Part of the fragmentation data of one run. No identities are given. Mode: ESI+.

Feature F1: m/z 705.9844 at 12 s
380.7966|5
602.0290|8
644.0115|100
645.0097|12
690.0137|9
690.9981|5
705.9800|14

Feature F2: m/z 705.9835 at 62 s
582.0228|5
602.0151|13
644.0082|100
645.0167|15
705.9798|11

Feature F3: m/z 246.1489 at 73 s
69.0707|3
96.0798|13
114.0911|12
133.0645|23
136.0732|100
137.0766|4
142.0173|2
142.0699|40
151.0750|95
152.0388|32
153.0405|4
153.0722|2
160.0806|47
170.0487|48
171.0509|3
188.0590|38
189.0663|3
199.1139|6
206.0704|12

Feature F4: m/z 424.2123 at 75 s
84.9598|5
152.0379|4
170.0484|5
188.0606|5
198.0435|92
199.0466|8
206.0716|3
216.0543|100
217.0583|8
218.0594|2
234.0652|33
235.0681|4
265.1236|7
283.1332|7
301.1442|4
311.1280|35
312.1324|5
329.1380|12

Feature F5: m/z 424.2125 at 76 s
84.9600|5
152.0380|4
170.0487|8
188.0596|5
198.0435|97
199.0465|7
216.0542|100
217.0564|8
234.0647|32
235.0666|2
265.1220|7
283.1333|7
301.1439|7
311.1285|35
312.1311|5
329.1378|11

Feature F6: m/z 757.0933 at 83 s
136.0730|15
137.0766|3
644.0103|100
645.0176|12

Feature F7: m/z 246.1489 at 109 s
100.1125|48
142.0679|41
148.0053|28
151.0765|60
165.0317|32
166.0208|29
181.0641|30
197.0607|44
202.1053|46
228.1384|30
237.1423|83
246.1466|100

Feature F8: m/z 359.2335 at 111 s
100.1119|3
139.0844|3
148.0058|3
202.1040|5
209.1651|9
211.1143|4
228.1381|3
237.1412|11
246.1481|65
247.1559|3
248.1437|3
249.1576|100
250.1583|5
265.1239|18
283.1345|20
284.1394|6
301.1436|22
311.1309|6
329.1357|9

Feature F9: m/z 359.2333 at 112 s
202.1012|5
209.1648|7
211.1111|5
237.1452|24
246.1483|74
247.1523|3
249.1570|100
250.1606|4
265.1236|19
283.1345|24
284.1398|4
301.1452|15
302.1519|3
311.1331|4
312.1338|3
329.1389|5

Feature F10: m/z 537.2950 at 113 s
249.1555|11
250.1691|5
265.1253|10
266.1261|6
283.1357|7
284.1432|3
301.1441|26
302.1475|3
311.1286|100
312.1304|17
313.1287|6
329.1366|55
330.1383|15
331.1430|4
491.2882|11
492.2947|4
537.2933|5

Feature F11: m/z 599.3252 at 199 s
424.2146|4
599.3253|100

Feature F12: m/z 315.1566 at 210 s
100.9906|21
139.0511|32
145.0181|44
148.0546|14
161.0648|41
163.0306|40
174.0734|15
183.0785|28
189.0426|50
190.0471|13
196.0848|59
205.0872|15
207.0525|57
218.0982|21
227.1046|20
233.0682|100
251.0804|52
262.1262|28
271.1323|14
277.0966|52
293.1435|71
315.1581|70

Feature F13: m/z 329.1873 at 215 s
89.0592|100
133.0867|62
177.1102|33

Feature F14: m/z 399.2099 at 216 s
361.1867|30
396.2020|24
396.7065|17
399.2070|100

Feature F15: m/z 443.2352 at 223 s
89.0586|4
133.0867|3
393.2060|5
418.2014|3
419.2197|3
437.2403|6
440.2281|15
440.7268|7
441.2383|5
443.2342|100

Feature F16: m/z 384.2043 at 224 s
384.2041|100

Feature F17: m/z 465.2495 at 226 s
89.0622|2
177.1117|2
189.0404|3
233.0681|3
349.1852|3
393.2153|3
405.2076|2
437.2340|3
440.2273|3
449.2387|5
462.2432|17
462.7444|7
463.2424|4
463.3228|6
465.2491|100

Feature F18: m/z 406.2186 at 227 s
89.0596|3
133.0850|10
233.0698|4
403.2077|7
403.7103|10
406.2189|100

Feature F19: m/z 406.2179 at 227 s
89.0597|11
403.7155|13
406.2166|100

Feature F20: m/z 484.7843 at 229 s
89.0615|81
133.0863|100
349.1801|40
393.2041|65
462.2329|52
481.2691|47

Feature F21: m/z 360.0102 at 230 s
96.0823|13
114.0916|11
208.1752|7
209.1643|7
237.1443|35
243.1597|8
246.1487|16
262.1710|13
276.1784|10
283.1342|9
285.1842|15
293.1950|9
293.6857|100
294.1892|22
294.6849|7
305.1925|6
329.2306|7
332.7202|11
341.2241|22
350.2279|42
350.7251|21
351.2338|9

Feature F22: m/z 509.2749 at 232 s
305.1571|4
393.2108|2
506.2659|8
506.7656|8
507.2719|5
509.2754|100

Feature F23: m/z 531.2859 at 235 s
133.0842|5
393.2064|3
438.2341|3
449.2448|3
506.2606|3
528.7826|6
529.2762|4
531.2887|100

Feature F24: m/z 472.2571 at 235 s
114.0908|4
133.0857|4
162.9197|3
469.2450|4
469.7511|4
472.2564|100

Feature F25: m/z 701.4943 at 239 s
644.0075|4
701.4940|100

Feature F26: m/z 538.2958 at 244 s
290.9603|3
538.2947|100

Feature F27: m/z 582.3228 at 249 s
144.0767|6
558.0173|5
582.3223|100

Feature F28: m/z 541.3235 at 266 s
215.1284|51
216.1323|6
259.1618|6
299.0597|11
425.1628|100
426.1647|22
431.1779|14
483.1205|36
484.1185|5
485.1193|6

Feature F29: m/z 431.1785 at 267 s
124.9374|15
142.9474|1
185.1146|4
287.0637|12
288.0656|1
431.1784|100

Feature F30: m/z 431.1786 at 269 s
124.9374|15
142.9497|1
185.1140|4
287.0634|15
288.0652|1
431.1782|100

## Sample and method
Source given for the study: Marine Sediment
MS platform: impact
Study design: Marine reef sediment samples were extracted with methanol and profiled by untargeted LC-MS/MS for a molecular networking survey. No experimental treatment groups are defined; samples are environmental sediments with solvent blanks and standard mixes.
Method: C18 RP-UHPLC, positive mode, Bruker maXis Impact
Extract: 50% methanol
Material: marine reef sediment
Dataset: SEED Sediment Samples Dec 2018
MassIVE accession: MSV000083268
